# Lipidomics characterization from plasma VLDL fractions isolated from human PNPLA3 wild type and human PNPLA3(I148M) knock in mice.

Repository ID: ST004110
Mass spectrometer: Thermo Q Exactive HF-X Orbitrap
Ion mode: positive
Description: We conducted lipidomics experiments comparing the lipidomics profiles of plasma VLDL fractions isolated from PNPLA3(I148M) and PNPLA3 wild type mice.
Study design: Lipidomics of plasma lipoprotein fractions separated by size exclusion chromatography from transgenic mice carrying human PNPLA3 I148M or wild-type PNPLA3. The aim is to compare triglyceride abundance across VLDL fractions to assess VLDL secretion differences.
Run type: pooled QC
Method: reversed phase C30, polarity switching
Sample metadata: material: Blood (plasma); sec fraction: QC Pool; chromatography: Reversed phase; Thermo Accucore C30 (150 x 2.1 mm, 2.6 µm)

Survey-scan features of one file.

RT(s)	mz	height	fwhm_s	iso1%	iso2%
1253	702.5360	3.7e5	9	-	-
1254	705.6917	7.0e5	22	-	-
1254	224.8357	6.6e5	10	-	-
1254	319.1724	5.6e5	17	-	-
1254	771.6701	4.9e5	15	-	-
1254	237.1954	4.3e5	3	-	-
1254	269.0645	4.0e5	27	-	-
1255	603.5348	7.0e5	4	-	-
1255	254.1243	4.6e5	17	-	-
1255	392.3134	4.5e5	21	-	-
1255	213.1096	4.1e5	13	-	-
1255	671.6817	4.1e5	15	-	-
1255	239.0801	3.1e5	11	-	-
1256	705.5847	6.7e5	9	-	-
1256	243.1089	5.4e5	17	-	-
1256	527.4351	4.1e5	5	-	-
1256	443.3338	4.0e5	8	-	-
1256	269.1720	3.8e5	6	-	-
1256	365.1358	3.6e5	11	-	-
1256	1000.8319	3.2e5	10	-	-
1257	230.6912	1.1e6	6	-	-
1257	230.6986	8.3e5	4	-	-
1257	943.7193	8.2e5	6	81	-
1257	230.9420	7.7e5	5	-	-
1257	729.6579	7.5e5	151	-	-
1257	230.9491	5.7e5	5	-	-
1257	327.0079	5.3e5	16	-	-
1257	680.6733	4.2e5	13	-	-
1257	531.5253	3.9e5	13	-	-
1257	231.1591	3.6e5	10	-	-
1257	409.2544	3.5e5	12	-	-
1257	1013.9961	3.5e5	12	-	-
1257	315.1775	3.4e5	14	-	-
1257	268.1021	3.3e5	12	-	-
1257	294.1546	3.3e5	7	-	-
1257	663.6691	3.2e5	9	-	-
1257	248.0453	2.6e5	5	-	-
1257	808.7392	1.1e6	11	57	-
1257	413.2661	6.4e5	17	-	-
1257	714.6033	5.3e5	5	-	-
